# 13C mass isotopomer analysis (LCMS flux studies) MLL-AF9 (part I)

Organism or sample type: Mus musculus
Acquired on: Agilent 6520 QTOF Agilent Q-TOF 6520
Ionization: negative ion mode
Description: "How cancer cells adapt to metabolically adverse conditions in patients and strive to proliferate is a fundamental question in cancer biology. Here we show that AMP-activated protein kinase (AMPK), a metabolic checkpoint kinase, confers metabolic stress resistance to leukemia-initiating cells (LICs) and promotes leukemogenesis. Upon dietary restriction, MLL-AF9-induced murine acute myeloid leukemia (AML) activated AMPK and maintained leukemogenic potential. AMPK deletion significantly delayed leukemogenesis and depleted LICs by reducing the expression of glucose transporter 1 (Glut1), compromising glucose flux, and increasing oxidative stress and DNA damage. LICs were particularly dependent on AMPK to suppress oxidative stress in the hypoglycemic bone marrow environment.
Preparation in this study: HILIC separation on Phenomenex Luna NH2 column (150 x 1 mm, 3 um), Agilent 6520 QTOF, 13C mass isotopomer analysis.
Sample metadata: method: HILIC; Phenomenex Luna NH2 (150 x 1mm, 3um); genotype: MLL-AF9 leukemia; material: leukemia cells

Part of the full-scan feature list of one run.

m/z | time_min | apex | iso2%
88.040 | 13.00 | 4.9e3 | -
301.064 | 13.06 | 7.1e3 | 18
315.079 | 13.13 | 2.0e4 | 11
204.003 | 13.13 | 2.0e4 | 46
146.045 | 13.15 | 6.1e5 | 4
128.034 | 13.15 | 8.6e4 | -
331.045 | 13.15 | 1.2e4 | 10
168.026 | 13.15 | 1.1e4 | -
129.035 | 13.15 | 7.3e3 | -
102.055 | 13.15 | 6.9e3 | -
353.025 | 13.15 | 5.5e3 | -
219.969 | 13.18 | 1.0e4 | -
249.032 | 13.25 | 5.3e3 | -
519.109 | 13.30 | 8.6e3 | 54
210.930 | 13.35 | 7.2e3 | -
540.053 | 13.45 | 2.6e4 | 7
523.077 | 13.50 | 1.3e4 | 37
208.933 | 13.60 | 1.7e4 | -
312.907 | 13.68 | 9.5e3 | -
154.946 | 13.80 | 9.7e3 | -
172.957 | 13.83 | 1.7e4 | -
210.932 | 13.85 | 8.1e3 | -
232.924 | 13.86 | 2.3e4 | -
336.897 | 13.90 | 1.0e4 | -
144.868 | 13.95 | 7.5e3 | -
616.234 | 14.05 | 1.0e4 | -
330.918 | 14.05 | 8.9e3 | -
146.866 | 14.05 | 8.5e3 | -
286.911 | 14.05 | 7.8e3 | -
258.920 | 14.08 | 2.7e4 | -
634.245 | 14.08 | 7.8e3 | -
259.920 | 14.15 | 5.5e3 | -
367.281 | 14.20 | 6.1e3 | -
445.052 | 14.25 | 2.4e4 | -
289.114 | 14.26 | 2.0e4 | -
249.044 | 14.31 | 8.2e3 | -
242.079 | 14.33 | 6.1e3 | -
168.042 | 14.35 | 5.3e4 | 1
218.034 | 14.35 | 1.4e4 | -
443.129 | 14.38 | 9.6e3 | -
220.032 | 14.38 | 5.7e3 | -
409.235 | 14.48 | 9.2e3 | -
431.227 | 14.50 | 1.2e4 | -
339.253 | 14.50 | 1.0e4 | 12
343.213 | 14.51 | 5.1e3 | -
395.256 | 14.53 | 1.1e4 | 16
824.380 | 14.55 | 9.4e4 | 12
984.465 | 14.55 | 1.5e4 | 18
491.726 | 14.55 | 1.1e4 | -
854.389 | 14.56 | 1.3e4 | 15
315.181 | 14.56 | 5.2e3 | -
640.139 | 14.56 | 4.9e3 | -
272.088 | 14.58 | 3.9e4 | -
128.034 | 14.58 | 8.7e3 | -
306.076 | 14.60 | 9.4e5 | 6
143.045 | 14.60 | 1.0e4 | -
379.998 | 14.60 | 1.0e4 | 40
228.097 | 14.60 | 6.4e3 | -
254.076 | 14.60 | 5.8e3 | -
288.065 | 14.61 | 6.2e3 | -
651.106 | 14.61 | 5.9e3 | 21
423.286 | 14.61 | 5.4e3 | 15
328.056 | 14.63 | 1.8e4 | -
140.010 | 14.65 | 5.9e3 | -
615.262 | 14.70 | 5.6e3 | -
353.047 | 14.76 | 2.6e4 | -
354.051 | 14.76 | 1.2e4 | 27
259.125 | 14.76 | 5.2e3 | -
454.109 | 14.78 | 1.3e4 | 14
318.075 | 14.83 | 1.8e4 | -
229.135 | 14.85 | 8.3e3 | -
227.092 | 14.91 | 5.5e3 | -
249.034 | 14.93 | 5.2e3 | -
257.078 | 14.96 | 7.7e3 | -
257.924 | 14.96 | 7.2e3 | -
259.920 | 14.96 | 5.3e3 | -
243.062 | 15.01 | 1.5e4 | -
231.063 | 15.01 | 1.0e4 | -
329.030 | 15.01 | 5.0e3 | -
188.055 | 15.03 | 2.1e4 | -
218.066 | 15.05 | 2.2e4 | -
261.072 | 15.05 | 1.1e4 | -
203.091 | 15.05 | 5.5e3 | -
187.096 | 15.06 | 1.9e4 | -
174.039 | 15.08 | 2.1e5 | 2
130.050 | 15.08 | 4.9e4 | -
88.040 | 15.08 | 5.5e3 | -
156.029 | 15.08 | 5.5e3 | -
114.019 | 15.08 | 5.3e3 | -
452.165 | 15.10 | 1.3e4 | -
161.044 | 15.10 | 1.3e4 | -
422.155 | 15.10 | 9.8e3 | -
147.029 | 15.15 | 1.2e5 | 2
129.018 | 15.15 | 3.9e4 | -
251.003 | 15.15 | 6.1e3 | -
117.017 | 15.20 | 1.4e4 | -
115.003 | 15.25 | 1.3e5 | -
275.020 | 15.25 | 3.3e4 | -
274.024 | 15.25 | 8.8e3 | -
308.991 | 15.25 | 8.5e3 | 11
133.013 | 15.26 | 4.0e5 | 3
71.014 | 15.26 | 2.3e4 | -
613.138 | 15.26 | 1.6e4 | 13
235.990 | 15.30 | 8.8e3 | -
236.987 | 15.31 | 3.7e4 | -
241.143 | 15.35 | 1.7e4 | -
129.018 | 15.36 | 8.2e3 | -
227.128 | 15.36 | 6.5e3 | -
132.029 | 15.36 | 5.2e3 | -
138.972 | 15.38 | 5.1e3 | -
606.074 | 15.43 | 2.5e5 | 8
628.055 | 15.43 | 8.1e3 | -
122.905 | 15.46 | 1.4e4 | -
171.064 | 15.50 | 1.4e4 | -
127.075 | 15.50 | 7.1e3 | -
567.053 | 15.53 | 5.7e4 | 22
171.005 | 15.53 | 1.0e4 | -
535.035 | 15.53 | 6.1e3 | -
565.046 | 15.55 | 1.2e5 | -
568.054 | 15.55 | 1.3e4 | -
174.938 | 15.56 | 6.7e3 | -
664.116 | 15.58 | 5.4e3 | 11
288.949 | 15.60 | 2.5e4 | 11
229.010 | 15.60 | 8.5e3 | -
287.952 | 15.60 | 6.5e3 | -
382.099 | 15.60 | 6.0e3 | -
425.080 | 15.61 | 1.3e4 | 13
289.034 | 15.61 | 9.4e3 | -
198.954 | 15.61 | 7.5e3 | -
261.028 | 15.68 | 1.9e4 | 12
259.021 | 15.68 | 1.6e4 | -
261.030 | 15.70 | 1.7e4 | 14
443.129 | 15.70 | 6.6e3 | -
322.043 | 15.73 | 2.6e4 | -
519.109 | 15.73 | 5.0e3 | 59
441.131 | 15.75 | 1.5e4 | -
373.100 | 15.75 | 5.7e3 | -
323.028 | 15.83 | 8.7e4 | 9
401.006 | 15.85 | 4.9e3 | -
346.055 | 15.86 | 1.8e5 | 3
424.033 | 15.88 | 6.2e3 | -
404.012 | 15.88 | 6.0e3 | -
601.321 | 16.01 | 1.0e4 | -
587.306 | 16.03 | 5.8e3 | -
250.040 | 16.08 | 6.5e3 | -
608.051 | 16.10 | 6.3e3 | -
208.933 | 16.10 | 5.5e3 | -
442.133 | 16.10 | 5.1e3 | -
607.798 | 16.10 | 4.9e3 | -
810.735 | 16.11 | 1.2e4 | -
247.040 | 16.11 | 9.9e3 | -
312.907 | 16.11 | 7.6e3 | -
249.035 | 16.18 | 5.4e3 | -
276.931 | 16.21 | 5.2e3 | -
332.915 | 16.23 | 6.0e3 | -
611.144 | 16.25 | 3.8e4 | 14
305.067 | 16.25 | 8.3e3 | -
260.919 | 16.25 | 5.2e3 | -
232.923 | 16.31 | 5.5e3 | -
234.913 | 16.38 | 1.3e4 | -
174.946 | 16.40 | 2.3e4 | -
312.896 | 16.40 | 6.6e3 | -
252.922 | 16.40 | 6.0e3 | -
314.885 | 16.40 | 5.2e3 | -
254.912 | 16.40 | 4.9e3 | -
991.289 | 16.46 | 7.0e3 | -
991.886 | 16.46 | 6.6e3 | -
134.893 | 16.48 | 3.2e4 | 38
991.490 | 16.48 | 9.9e3 | -
991.892 | 16.48 | 7.3e3 | -
992.087 | 16.48 | 5.3e3 | -
991.689 | 16.50 | 8.9e3 | -
194.905 | 16.50 | 6.6e3 | -
275.087 | 16.58 | 5.3e3 | -
261.070 | 16.61 | 1.3e4 | -
247.052 | 16.63 | 1.8e4 | -
229.045 | 16.63 | 7.5e3 | -
362.049 | 16.73 | 3.6e4 | -
303.082 | 16.73 | 5.6e3 | -
771.285 | 16.73 | 5.3e3 | 16
271.056 | 16.76 | 6.6e3 | -
289.068 | 16.78 | 1.1e4 | -
294.992 | 16.91 | 1.0e5 | 18
293.995 | 16.91 | 2.5e4 | -
411.076 | 16.91 | 8.8e3 | 20
191.018 | 16.93 | 2.7e5 | 13
111.007 | 16.93 | 2.3e4 | -
173.006 | 16.93 | 6.4e3 | -
372.969 | 16.93 | 5.6e3 | -
112.011 | 16.93 | 5.0e3 | -
129.018 | 16.95 | 1.1e4 | 10
347.038 | 16.96 | 7.2e4 | 5
204.032 | 17.05 | 2.1e4 | 8
248.024 | 17.05 | 1.7e4 | -
126.055 | 17.05 | 9.7e3 | -
82.066 | 17.05 | 5.6e3 | -
175.027 | 17.15 | 1.5e4 | -
157.013 | 17.16 | 8.6e3 | -
579.025 | 17.30 | 1.2e4 | 12
634.245 | 17.30 | 4.9e3 | -
742.067 | 17.31 | 8.3e3 | 10
196.974 | 17.48 | 8.3e3 | -
247.040 | 17.61 | 9.3e3 | -
208.933 | 17.61 | 5.6e3 | -
402.009 | 17.70 | 1.8e4 | 5
248.972 | 17.80 | 1.1e4 | -
402.994 | 17.95 | 4.3e4 | 6
503.997 | 17.98 | 5.1e3 | -
483.979 | 17.98 | 5.1e3 | 46
426.021 | 18.00 | 1.9e5 | 4
499.950 | 18.00 | 9.7e3 | 45
463.976 | 18.01 | 9.6e3 | 14
257.923 | 18.18 | 8.9e3 | -
462.065 | 18.65 | 1.6e4 | 8
481.976 | 18.68 | 1.2e4 | -
338.988 | 18.70 | 7.2e3 | -
172.957 | 18.71 | 1.0e4 | -
442.015 | 18.80 | 1.0e4 | -
505.987 | 18.83 | 1.4e5 | 5
543.941 | 18.83 | 2.7e4 | 13
426.020 | 18.83 | 1.4e4 | 5
217.002 | 18.83 | 1.3e4 | -
579.910 | 18.83 | 1.1e4 | 49
146.865 | 18.83 | 8.0e3 | -
527.968 | 18.83 | 8.0e3 | 8
617.869 | 18.83 | 6.4e3 | 51
144.868 | 18.85 | 8.5e3 | -
482.959 | 18.91 | 3.1e4 | 8
520.914 | 18.91 | 5.7e3 | 18
172.955 | 18.93 | 1.0e4 | -
744.084 | 19.13 | 9.0e3 | -
259.920 | 19.28 | 7.7e3 | -
276.931 | 19.33 | 6.2e3 | -
208.934 | 19.41 | 5.5e3 | -
521.981 | 19.68 | 6.1e3 | 7
306.075 | 20.38 | 8.4e3 | -
996.011 | 20.48 | 7.2e3 | -
259.920 | 21.18 | 9.7e3 | -
332.914 | 21.25 | 7.7e3 | -
260.917 | 21.55 | 7.7e3 | -
380.904 | 21.90 | 5.8e3 | -
330.917 | 22.01 | 1.6e4 | -
276.930 | 22.16 | 7.6e3 | -
258.919 | 22.21 | 5.5e4 | -
314.904 | 22.31 | 6.2e3 | -
259.919 | 22.40 | 1.1e4 | -
257.923 | 22.46 | 1.4e4 | -
312.906 | 22.58 | 1.3e4 | -
440.870 | 22.91 | 4.9e3 | -
996.012 | 25.18 | 1.2e4 | -
996.011 | 25.76 | 9.6e3 | -
996.013 | 25.96 | 9.0e3 | -
336.896 | 26.03 | 1.1e4 | -
208.932 | 26.26 | 1.0e4 | -
210.930 | 26.26 | 5.2e3 | -
232.922 | 26.30 | 1.7e4 | -
154.945 | 26.30 | 1.6e4 | -
172.956 | 26.31 | 3.0e4 | -
136.935 | 26.33 | 5.4e3 | -
664.316 | 26.36 | 6.5e3 | 60
271.153 | 26.71 | 1.4e4 | -
236.177 | 26.71 | 5.6e3 | -
273.154 | 26.71 | 5.4e3 | -
235.180 | 26.73 | 2.2e4 | -
1004.337 | 26.78 | 5.0e3 | 24
289.058 | 26.81 | 9.1e3 | -
271.100 | 26.83 | 5.5e4 | 7
59.014 | 26.83 | 3.1e4 | -
325.033 | 26.83 | 1.9e4 | 44
211.078 | 26.85 | 2.5e4 | 6
93.034 | 26.85 | 1.3e4 | -
447.016 | 26.85 | 8.7e3 | 50
563.116 | 26.85 | 7.8e3 | 54
470.254 | 26.86 | 4.9e3 | -
297.152 | 26.88 | 9.5e3 | -
399.051 | 26.91 | 3.1e4 | 52
239.058 | 26.91 | 4.9e3 | -
223.027 | 26.93 | 4.9e3 | -
311.167 | 26.96 | 2.2e4 | -
255.231 | 27.01 | 2.3e4 | -
247.040 | 27.01 | 7.6e3 | -
487.280 | 27.01 | 5.2e3 | -
325.183 | 27.03 | 1.4e4 | 9
285.097 | 27.05 | 1.5e5 | 10
345.116 | 27.05 | 3.7e4 | -
321.073 | 27.05 | 2.9e4 | 45
459.017 | 27.08 | 1.6e4 | 62
473.070 | 27.10 | 1.5e4 | 52
339.197 | 27.11 | 7.7e3 | -
519.109 | 27.20 | 3.0e5 | 50
283.263 | 27.21 | 7.5e3 | -
383.066 | 27.23 | 2.9e4 | 73
347.089 | 27.23 | 5.8e3 | 45
533.037 | 27.30 | 1.3e4 | 66
547.097 | 27.31 | 6.8e3 | 54
399.058 | 27.31 | 5.1e3 | -
395.092 | 27.33 | 2.1e4 | 48
359.115 | 27.35 | 4.6e4 | 14
223.027 | 27.35 | 6.7e3 | -
579.076 | 27.41 | 7.3e4 | 53
441.131 | 27.43 | 2.1e6 | 43
405.155 | 27.43 | 5.7e5 | 11
465.174 | 27.43 | 2.7e5 | 13
543.099 | 27.43 | 2.4e4 | 40
599.230 | 27.43 | 2.2e4 | 25
539.140 | 27.43 | 1.1e4 | 29
597.115 | 27.43 | 5.9e3 | -
311.112 | 27.43 | 5.5e3 | -
819.306 | 27.43 | 5.3e3 | 32
593.127 | 27.45 | 4.9e4 | 57
943.530 | 27.45 | 7.0e3 | 23
471.258 | 27.50 | 5.5e3 | -
786.528 | 27.56 | 8.4e4 | -
455.058 | 27.58 | 1.6e4 | 55
645.448 | 27.58 | 6.8e3 | -
479.103 | 27.60 | 6.9e3 | -
653.094 | 27.61 | 4.7e4 | 66
787.531 | 27.63 | 4.2e4 | 6
399.051 | 27.65 | 6.8e3 | -
619.433 | 27.65 | 6.2e3 | -
469.111 | 27.68 | 1.6e4 | 57
433.136 | 27.68 | 6.9e3 | 24
466.131 | 27.70 | 5.8e3 | -
667.145 | 27.73 | 1.9e4 | 62
249.030 | 27.76 | 6.4e3 | -
714.506 | 27.80 | 5.7e3 | -
515.149 | 27.81 | 1.9e5 | 51
479.172 | 27.81 | 3.4e4 | 17
713.185 | 27.88 | 1.3e5 | 60
659.197 | 27.88 | 2.3e4 | 28
465.129 | 27.88 | 1.7e4 | 21
671.464 | 27.93 | 1.4e4 | -
812.543 | 27.93 | 7.4e3 | -
727.113 | 27.98 | 1.0e4 | 68
741.170 | 28.01 | 6.1e3 | 59
541.163 | 28.03 | 5.3e3 | -
777.150 | 28.05 | 1.4e4 | -
719.173 | 28.05 | 6.1e3 | 34
773.152 | 28.06 | 8.5e4 | -
737.177 | 28.08 | 6.4e3 | -
833.120 | 28.10 | 5.7e3 | -
775.151 | 28.11 | 5.6e4 | -
575.116 | 28.11 | 3.9e4 | -
577.123 | 28.11 | 2.8e4 | 50
543.135 | 28.11 | 6.2e3 | -
778.150 | 28.15 | 5.1e3 | -
672.475 | 28.23 | 7.6e3 | -
787.203 | 28.26 | 1.3e4 | 72
553.192 | 28.26 | 7.0e3 | 32
593.157 | 28.26 | 5.6e3 | -
589.168 | 28.28 | 4.2e4 | 56
733.217 | 28.31 | 5.0e3 | 43
722.512 | 28.38 | 3.9e4 | -
635.208 | 28.43 | 5.7e5 | 53
599.230 | 28.43 | 7.3e4 | 23
850.171 | 28.51 | 5.2e3 | 28
847.171 | 28.56 | 1.2e4 | 78
647.464 | 28.60 | 3.8e4 | 25
697.479 | 28.60 | 6.3e3 | -
772.548 | 28.61 | 6.6e3 | -
673.480 | 28.63 | 2.5e4 | -
649.136 | 28.65 | 6.8e3 | -
367.243 | 28.66 | 5.5e4 | 37
391.287 | 28.66 | 1.4e4 | -
723.512 | 28.68 | 2.1e4 | -
675.493 | 28.70 | 1.7e4 | -
864.569 | 28.73 | 2.1e4 | -
837.548 | 28.73 | 5.6e3 | -
748.528 | 28.76 | 1.1e4 | -
663.189 | 28.78 | 1.1e4 | 66
865.572 | 28.78 | 7.2e3 | -
695.175 | 28.80 | 1.4e5 | 62
863.565 | 28.81 | 4.3e4 | -
749.529 | 28.81 | 6.0e3 | -
719.218 | 28.83 | 5.9e3 | 33
910.262 | 28.85 | 7.0e3 | -
907.263 | 28.90 | 1.8e4 | 80
676.496 | 28.90 | 6.4e3 | -
768.532 | 28.90 | 6.1e3 | -
713.191 | 28.91 | 5.1e3 | -
443.238 | 28.93 | 1.4e4 | 45
838.558 | 28.95 | 6.6e3 | -
709.227 | 28.98 | 2.1e4 | 63
996.014 | 29.00 | 1.1e4 | -
393.277 | 29.01 | 1.8e4 | 38
417.321 | 29.05 | 6.5e3 | -
854.277 | 29.05 | 6.3e3 | -
853.275 | 29.10 | 9.1e3 | -
249.030 | 29.13 | 6.7e3 | -
889.581 | 29.18 | 6.9e3 | -
1029.197 | 29.20 | 5.2e3 | -
969.229 | 29.23 | 1.5e4 | -
967.230 | 29.30 | 1.8e4 | -
771.200 | 29.35 | 5.3e3 | -
574.495 | 29.38 | 7.4e3 | -
769.194 | 29.40 | 5.5e3 | -
1027.198 | 29.41 | 5.9e3 | -
797.548 | 29.46 | 5.5e3 | -
249.030 | 29.55 | 7.1e3 | -
783.246 | 29.55 | 5.3e3 | -
